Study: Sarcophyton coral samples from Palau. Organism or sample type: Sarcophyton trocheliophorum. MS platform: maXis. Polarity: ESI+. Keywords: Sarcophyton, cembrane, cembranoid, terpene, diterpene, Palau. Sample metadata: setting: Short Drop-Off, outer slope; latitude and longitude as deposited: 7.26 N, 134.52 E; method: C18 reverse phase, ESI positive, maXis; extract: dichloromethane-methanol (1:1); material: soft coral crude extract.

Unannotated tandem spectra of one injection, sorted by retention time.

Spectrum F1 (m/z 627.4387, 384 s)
(325.204) 999
(326.206) 226
(624.035) 110

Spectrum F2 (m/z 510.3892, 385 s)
(86.064) 105
(104.077) 999
(105.081) 43
(124.972) 270
(166.041) 44
(184.053) 889
(510.389) 685

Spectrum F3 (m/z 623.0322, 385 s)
(269.923) 34
(289.931) 42
(325.203) 43
(331.944) 92
(351.952) 71
(393.964) 165
(413.972) 109
(415.966) 102
(455.982) 157
(457.979) 44
(475.990) 169
(477.985) 304
(540.004) 749
(541.007) 92
(558.015) 242
(623.032) 999

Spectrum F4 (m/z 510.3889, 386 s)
(86.063) 134
(98.953) 42
(104.077) 999
(105.081) 92
(124.972) 184
(166.042) 53
(184.053) 774
(185.056) 70
(510.388) 609

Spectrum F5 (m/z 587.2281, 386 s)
(291.181) 25
(455.217) 52
(456.222) 40
(475.987) 31
(482.206) 35
(483.214) 84
(484.221) 88
(485.229) 33
(487.209) 29
(496.189) 37
(511.211) 153
(512.215) 61
(527.209) 95
(528.208) 48
(543.235) 102
(544.247) 38
(558.012) 60
(587.229) 999

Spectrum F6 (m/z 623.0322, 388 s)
(289.931) 43
(323.188) 999
(324.191) 188
(325.202) 154
(331.943) 77
(341.199) 208
(342.203) 41
(351.951) 48
(393.963) 135
(413.970) 92
(415.966) 94
(455.983) 127
(475.990) 143
(477.985) 273
(540.004) 724
(541.006) 79
(558.016) 227
(623.032) 910

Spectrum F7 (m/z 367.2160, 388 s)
(95.022) 98
(117.043) 109
(123.053) 89
(124.062) 106
(128.926) 90
(145.078) 143
(147.092) 100
(157.074) 132
(159.092) 118
(161.108) 97
(173.111) 126
(175.123) 88
(323.188) 586
(324.189) 999
(325.197) 421
(341.194) 182
(342.199) 304
(367.215) 920

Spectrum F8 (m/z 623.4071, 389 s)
(289.931) 63
(323.188) 362
(324.191) 74
(325.203) 83
(331.943) 114
(341.199) 61
(351.950) 72
(353.946) 55
(393.964) 221
(413.970) 123
(415.967) 128
(455.983) 191
(457.980) 67
(475.990) 218
(477.985) 382
(540.003) 999
(541.007) 114
(558.015) 335

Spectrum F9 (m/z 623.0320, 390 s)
(269.924) 38
(289.930) 55
(291.927) 37
(331.943) 87
(351.951) 76
(353.947) 41
(393.964) 172
(395.959) 36
(413.970) 110
(415.966) 106
(455.983) 153
(457.979) 48
(475.989) 189
(477.986) 278
(540.004) 810
(541.007) 85
(558.014) 262
(623.032) 999

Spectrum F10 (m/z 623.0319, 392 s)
(269.923) 39
(289.931) 47
(331.944) 82
(351.952) 64
(393.964) 160
(395.960) 40
(413.971) 110
(415.966) 108
(455.982) 156
(457.977) 51
(475.990) 164
(477.985) 296
(540.004) 813
(541.006) 94
(558.016) 256
(623.032) 999

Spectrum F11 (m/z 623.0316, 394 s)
(287.936) 40
(289.930) 49
(290.915) 42
(331.945) 104
(351.951) 75
(393.963) 194
(395.961) 39
(413.971) 119
(415.967) 109
(455.984) 168
(457.978) 51
(475.990) 191
(477.985) 342
(478.986) 41
(540.004) 868
(541.008) 96
(558.015) 290
(623.032) 999

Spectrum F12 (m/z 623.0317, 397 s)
(269.922) 38
(287.935) 36
(289.930) 63
(290.915) 45
(331.944) 109
(351.952) 79
(373.956) 36
(393.964) 193
(413.970) 134
(415.966) 128
(455.983) 170
(457.979) 56
(475.990) 198
(477.985) 324
(540.004) 866
(541.007) 92
(558.015) 277
(623.031) 999

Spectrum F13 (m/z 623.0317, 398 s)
(269.922) 37
(289.930) 49
(331.944) 106
(351.951) 64
(373.956) 38
(393.964) 165
(413.971) 100
(415.966) 105
(455.982) 152
(457.980) 49
(475.989) 167
(477.986) 323
(478.986) 36
(540.004) 794
(541.007) 87
(558.015) 241
(623.032) 999

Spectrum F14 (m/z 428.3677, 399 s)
(84.996) 789
(85.999) 52
(144.077) 98
(267.254) 56
(311.283) 101
(367.181) 41
(369.291) 215
(428.366) 999

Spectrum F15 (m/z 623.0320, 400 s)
(289.931) 60
(329.947) 40
(331.944) 103
(333.940) 40
(351.952) 69
(353.948) 48
(393.964) 166
(413.970) 121
(415.967) 117
(455.982) 179
(457.979) 53
(475.989) 193
(477.986) 325
(540.004) 847
(541.007) 100
(558.015) 265
(559.017) 41
(623.032) 999

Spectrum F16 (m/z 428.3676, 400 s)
(84.996) 666
(85.999) 29
(144.078) 103
(267.253) 45
(311.285) 29
(369.291) 194
(370.295) 46
(428.368) 999

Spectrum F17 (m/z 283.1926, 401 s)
(79.020) 248
(93.039) 233
(105.041) 283
(107.056) 530
(119.058) 267
(133.073) 326
(145.077) 329
(147.091) 222
(149.071) 244
(157.078) 267
(159.057) 275
(159.093) 245
(173.072) 266
(173.110) 329
(175.091) 999
(201.106) 247
(213.109) 228
(283.192) 682

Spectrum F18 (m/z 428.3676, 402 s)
(84.996) 999
(144.076) 151
(267.254) 60
(369.289) 184
(428.368) 978

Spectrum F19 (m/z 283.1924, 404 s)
(105.040) 322
(107.056) 634
(119.057) 253
(121.074) 281
(131.059) 223
(133.074) 257
(135.055) 216
(145.076) 381
(147.093) 236
(149.072) 273
(159.057) 200
(161.074) 245
(173.074) 308
(175.090) 999
(189.107) 306
(213.108) 230
(227.126) 249
(283.192) 856

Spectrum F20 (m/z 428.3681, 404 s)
(84.995) 999
(86.000) 97
(98.953) 63
(109.073) 73
(144.078) 90
(149.038) 60
(156.994) 54
(159.096) 181
(162.987) 54
(311.273) 62
(341.171) 58
(347.182) 65
(367.177) 114
(369.291) 194
(370.296) 119
(385.159) 82
(425.246) 56
(428.367) 721

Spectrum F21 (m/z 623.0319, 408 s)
(269.924) 42
(289.930) 62
(290.915) 39
(331.943) 112
(351.952) 80
(353.947) 39
(393.964) 202
(413.969) 132
(415.967) 125
(455.983) 158
(457.979) 55
(475.990) 204
(477.985) 334
(540.004) 857
(541.007) 97
(558.016) 279
(623.032) 999

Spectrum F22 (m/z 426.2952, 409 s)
(84.994) 79
(90.945) 33
(138.027) 70
(139.034) 52
(159.093) 36
(166.062) 57
(220.915) 36
(222.129) 45
(292.213) 37
(311.286) 36
(346.295) 38
(355.202) 32
(362.293) 190
(363.292) 42
(367.176) 97
(409.307) 50
(411.273) 73
(426.296) 999

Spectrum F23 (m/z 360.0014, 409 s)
(90.943) 445
(104.937) 457
(122.950) 999
(123.055) 307
(135.055) 505
(147.092) 388
(165.067) 493
(175.061) 291
(197.113) 287
(203.122) 287
(209.109) 303
(267.144) 416
(301.199) 578
(317.166) 748
(335.179) 509
(357.196) 829
(358.194) 784
(358.364) 336

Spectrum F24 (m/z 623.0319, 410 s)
(269.923) 37
(289.931) 56
(331.945) 90
(351.951) 70
(353.946) 41
(393.964) 184
(395.958) 36
(413.970) 110
(415.966) 120
(455.984) 162
(457.978) 53
(475.990) 176
(477.986) 331
(478.981) 36
(540.004) 831
(541.006) 88
(558.015) 274
(623.032) 999

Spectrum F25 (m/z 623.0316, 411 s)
(269.923) 35
(289.930) 48
(331.944) 77
(351.951) 68
(393.964) 172
(413.971) 105
(415.965) 99
(455.983) 132
(457.980) 49
(475.990) 173
(477.986) 317
(478.985) 34
(540.004) 771
(541.008) 93
(558.015) 264
(623.031) 999

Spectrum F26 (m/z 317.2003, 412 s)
(91.022) 507
(93.039) 734
(95.055) 520
(105.040) 996
(107.056) 446
(119.058) 999
(131.059) 472
(133.074) 813
(135.054) 463
(135.089) 458
(143.061) 724
(145.077) 822
(157.078) 444
(159.094) 724
(161.073) 719
(173.110) 524
(177.070) 626
(183.095) 501

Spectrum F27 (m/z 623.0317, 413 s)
(269.923) 37
(289.931) 53
(290.915) 37
(331.943) 103
(351.949) 70
(353.946) 48
(393.964) 167
(413.972) 112
(415.966) 116
(455.983) 162
(457.978) 53
(475.989) 199
(477.986) 331
(478.983) 38
(540.004) 785
(541.008) 100
(558.015) 266
(623.031) 999

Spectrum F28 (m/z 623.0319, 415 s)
(289.930) 50
(331.944) 87
(351.951) 72
(393.964) 166
(413.971) 94
(415.967) 109
(455.982) 151
(457.979) 51
(475.989) 157
(477.986) 323
(478.985) 35
(540.004) 800
(541.007) 100
(558.015) 270
(623.032) 999

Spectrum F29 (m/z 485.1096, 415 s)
(234.061) 15
(296.942) 17
(309.145) 21
(349.089) 16
(352.349) 31
(356.152) 16
(391.168) 15
(424.002) 19
(482.458) 21
(485.108) 999

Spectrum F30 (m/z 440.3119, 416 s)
(84.994) 10
(124.007) 18
(125.018) 13
(152.044) 90
(153.050) 13
(166.062) 26
(189.145) 11
(194.098) 32
(222.130) 20
(236.146) 14
(306.230) 20
(360.315) 52
(376.310) 209
(377.315) 25
(421.261) 19
(425.285) 21
(438.190) 11
(440.311) 999

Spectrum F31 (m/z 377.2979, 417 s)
(109.036) 42
(123.052) 67
(179.122) 999
(180.126) 112
(193.137) 49
(377.295) 289

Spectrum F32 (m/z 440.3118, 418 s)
(125.018) 28
(152.044) 98
(153.047) 14
(163.073) 16
(166.061) 12
(194.097) 20
(222.130) 19
(236.149) 21
(246.169) 17
(306.232) 18
(360.316) 62
(361.320) 16
(362.297) 17
(376.312) 184
(377.316) 55
(425.287) 18
(426.294) 12
(440.312) 999

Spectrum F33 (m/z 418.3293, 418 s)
(108.019) 109
(336.316) 582
(337.318) 146
(354.328) 999
(355.332) 213

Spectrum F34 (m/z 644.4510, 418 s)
(104.077) 408
(105.079) 30
(132.076) 166
(133.080) 22
(262.239) 25
(264.254) 72
(280.252) 47
(325.206) 35
(327.217) 35
(341.200) 23
(500.476) 28
(502.498) 93
(503.495) 37
(520.506) 103
(521.510) 45
(644.453) 999

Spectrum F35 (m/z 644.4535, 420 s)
(104.077) 471
(132.076) 232
(175.092) 98
(262.236) 107
(264.255) 459
(280.252) 186
(304.899) 92
(325.202) 145
(327.216) 129
(500.482) 164
(502.496) 330
(503.493) 111
(518.491) 175
(520.507) 437
(521.510) 142
(522.512) 154
(641.420) 119
(644.454) 999

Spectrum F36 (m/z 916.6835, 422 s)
(104.077) 508
(105.080) 83
(124.973) 33
(184.053) 130
(433.301) 50
(441.318) 37
(492.379) 35
(510.388) 609
(511.393) 275
(512.402) 57
(530.524) 48
(548.542) 137
(549.542) 40
(573.357) 48
(723.306) 33
(898.674) 58
(899.685) 68
(916.682) 999

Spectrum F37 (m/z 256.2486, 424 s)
(84.928) 50
(95.057) 64
(102.060) 60
(130.096) 50
(140.890) 53
(157.083) 102
(158.909) 56
(212.219) 124
(256.248) 999

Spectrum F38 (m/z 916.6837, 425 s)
(104.077) 321
(184.052) 218
(185.056) 22
(350.030) 33
(492.374) 61
(510.389) 535
(511.394) 198
(512.389) 29
(548.538) 119
(549.542) 54
(572.350) 71
(587.545) 44
(590.344) 27
(898.673) 64
(899.678) 69
(916.684) 999

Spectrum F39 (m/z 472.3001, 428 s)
(123.015) 52
(200.934) 45
(311.283) 66
(313.193) 64
(331.213) 80
(357.250) 45
(363.165) 91
(369.348) 57
(375.240) 46
(412.274) 732
(413.279) 299
(445.232) 41
(469.322) 42
(472.298) 999

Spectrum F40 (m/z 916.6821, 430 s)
(104.077) 445
(105.078) 55
(184.053) 323
(355.186) 28
(368.036) 64
(510.390) 449
(511.395) 160
(512.395) 63
(548.539) 131
(549.541) 43
(572.350) 90
(573.342) 35
(587.546) 37
(898.668) 90
(899.671) 44
(900.666) 28
(914.642) 62
(916.685) 999

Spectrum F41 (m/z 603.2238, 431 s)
(482.203) 43
(483.210) 64
(484.184) 62
(497.200) 41
(498.203) 530
(499.209) 604
(500.213) 210
(501.217) 76
(520.207) 65
(526.200) 109
(527.207) 639
(528.208) 212
(529.188) 76
(530.198) 59
(543.198) 105
(544.209) 102
(545.204) 52
(603.224) 999

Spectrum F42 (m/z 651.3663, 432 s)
(121.038) 45
(135.057) 47
(297.172) 52
(313.167) 49
(333.189) 45
(337.166) 999
(338.170) 225
(339.187) 129
(340.186) 73
(343.183) 247
(344.187) 355
(349.202) 168
(350.209) 86
(355.177) 58
(361.197) 113
(362.200) 52
(513.330) 47
(649.423) 70

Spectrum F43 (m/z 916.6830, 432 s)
(104.077) 612
(105.081) 53
(184.052) 212
(226.933) 40
(368.033) 44
(510.387) 594
(511.394) 132
(513.344) 67
(530.522) 60
(548.534) 146
(549.530) 50
(572.343) 80
(587.547) 40
(590.355) 43
(898.670) 144
(899.674) 77
(914.669) 43
(916.682) 999

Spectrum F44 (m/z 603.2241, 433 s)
(343.186) 120
(483.208) 163
(498.203) 607
(499.210) 765
(500.214) 283
(501.223) 88
(520.203) 93
(526.190) 113
(527.206) 744
(528.211) 302
(529.169) 89
(529.212) 176
(530.215) 92
(543.197) 210
(544.194) 70
(545.214) 76
(601.408) 83
(603.227) 999

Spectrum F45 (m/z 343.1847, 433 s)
(71.916) 27
(104.970) 28
(106.044) 30
(110.948) 31
(121.072) 38
(145.079) 41
(149.068) 27
(153.065) 28
(164.997) 40
(171.010) 33
(171.097) 46
(177.038) 30
(189.022) 41
(193.033) 28
(211.046) 29
(281.093) 34
(341.200) 81
(343.185) 999

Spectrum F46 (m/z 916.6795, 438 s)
(104.077) 478
(184.053) 172
(185.055) 49
(226.936) 29
(368.042) 48
(492.382) 27
(510.389) 457
(511.393) 168
(548.544) 157
(549.539) 77
(552.534) 32
(572.338) 27
(573.353) 30
(651.361) 28
(898.669) 98
(899.669) 52
(914.623) 29
(916.681) 999

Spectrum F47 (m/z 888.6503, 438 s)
(104.077) 495
(105.079) 43
(184.052) 275
(264.251) 42
(350.033) 47
(368.045) 83
(482.359) 269
(483.361) 57
(492.382) 60
(502.496) 139
(510.386) 226
(511.388) 54
(518.491) 70
(520.505) 252
(521.514) 122
(870.643) 104
(871.650) 78
(888.651) 999

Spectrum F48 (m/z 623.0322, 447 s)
(289.931) 45
(290.915) 37
(331.944) 79
(351.951) 64
(353.947) 38
(393.962) 172
(413.970) 115
(415.965) 117
(455.983) 166
(457.980) 46
(475.990) 174
(477.987) 328
(540.004) 809
(541.009) 83
(558.016) 273
(623.032) 999

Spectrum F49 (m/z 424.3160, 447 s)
(109.020) 13
(136.047) 56
(150.064) 25
(178.100) 29
(206.132) 18
(220.151) 51
(248.183) 16
(276.214) 15
(290.232) 12
(346.299) 11
(347.302) 11
(360.315) 152
(361.318) 28
(367.183) 16
(409.288) 18
(410.293) 10
(422.303) 9
(424.315) 999

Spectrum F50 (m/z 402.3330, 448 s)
(108.019) 127
(338.332) 999
(339.335) 209

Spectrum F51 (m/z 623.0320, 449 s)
(269.923) 43
(289.931) 64
(331.944) 98
(351.951) 76
(353.947) 44
(393.964) 195
(395.960) 37
(413.971) 121
(415.966) 118
(455.983) 181
(457.980) 59
(475.989) 189
(477.985) 337
(478.988) 42
(540.004) 849
(541.008) 105
(558.016) 287
(623.031) 999

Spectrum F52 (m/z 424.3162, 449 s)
(95.003) 18
(109.021) 37
(136.047) 128
(150.063) 55
(161.110) 18
(178.098) 29
(220.148) 45
(220.916) 18
(248.186) 21
(314.099) 17
(343.201) 21
(357.196) 18
(360.318) 131
(361.318) 53
(367.181) 44
(409.296) 32
(422.301) 53
(424.316) 999

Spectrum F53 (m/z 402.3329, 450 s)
(93.036) 54
(108.018) 84
(115.937) 151
(117.930) 82
(128.940) 60
(145.079) 91
(157.074) 58
(159.948) 57
(161.072) 58
(167.080) 64
(201.109) 54
(239.166) 58
(320.323) 65
(338.330) 999
(339.337) 215

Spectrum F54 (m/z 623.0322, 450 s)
(269.923) 37
(289.931) 51
(331.944) 92
(351.950) 74
(353.947) 36
(393.963) 193
(395.958) 41
(413.970) 121
(415.966) 109
(455.983) 159
(457.979) 60
(475.990) 180
(477.986) 295
(540.004) 799
(541.005) 95
(558.015) 261
(623.032) 999

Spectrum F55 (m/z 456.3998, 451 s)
(84.996) 598
(95.053) 77
(140.040) 39
(144.076) 42
(169.028) 37
(227.115) 46
(229.044) 38
(295.292) 55
(397.324) 131
(456.399) 999

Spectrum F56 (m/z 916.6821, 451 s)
(99.088) 25
(104.078) 498
(105.079) 29
(184.054) 271
(510.387) 566
(511.395) 139
(512.399) 54
(530.521) 46
(548.538) 93
(549.547) 61
(572.348) 69
(573.346) 31
(587.544) 50
(897.576) 32
(898.673) 91
(899.668) 62
(916.684) 999

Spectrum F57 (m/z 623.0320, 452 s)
(269.923) 38
(289.930) 58
(290.915) 37
(331.943) 90
(351.950) 79
(373.956) 37
(393.963) 176
(413.971) 110
(415.967) 111
(455.983) 166
(457.977) 52
(475.989) 187
(477.986) 316
(478.986) 39
(540.004) 801
(541.007) 87
(558.015) 279
(623.032) 999

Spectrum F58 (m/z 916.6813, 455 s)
(104.077) 375
(184.052) 185
(185.057) 27
(264.263) 27
(350.034) 38
(368.038) 31
(510.390) 466
(511.390) 232
(530.531) 41
(548.543) 144
(549.539) 52
(550.551) 47
(572.346) 116
(590.359) 42
(898.673) 77
(899.670) 69
(914.605) 28
(916.684) 999

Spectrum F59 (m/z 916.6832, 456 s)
(104.077) 387
(184.051) 234
(226.935) 27
(368.044) 43
(492.374) 35
(510.391) 514
(511.393) 160
(512.395) 36
(530.525) 40
(548.537) 89
(549.538) 49
(572.353) 57
(573.350) 23
(587.555) 33
(898.679) 80
(899.666) 37
(914.664) 32
(916.685) 999

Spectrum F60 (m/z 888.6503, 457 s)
(104.076) 586
(184.053) 241
(264.256) 58
(368.040) 61
(482.357) 280
(483.362) 68
(502.491) 57
(510.388) 294
(511.393) 79
(518.491) 47
(520.507) 215
(521.511) 62
(544.323) 34
(587.556) 42
(701.612) 38
(870.637) 97
(871.645) 63
(888.650) 999
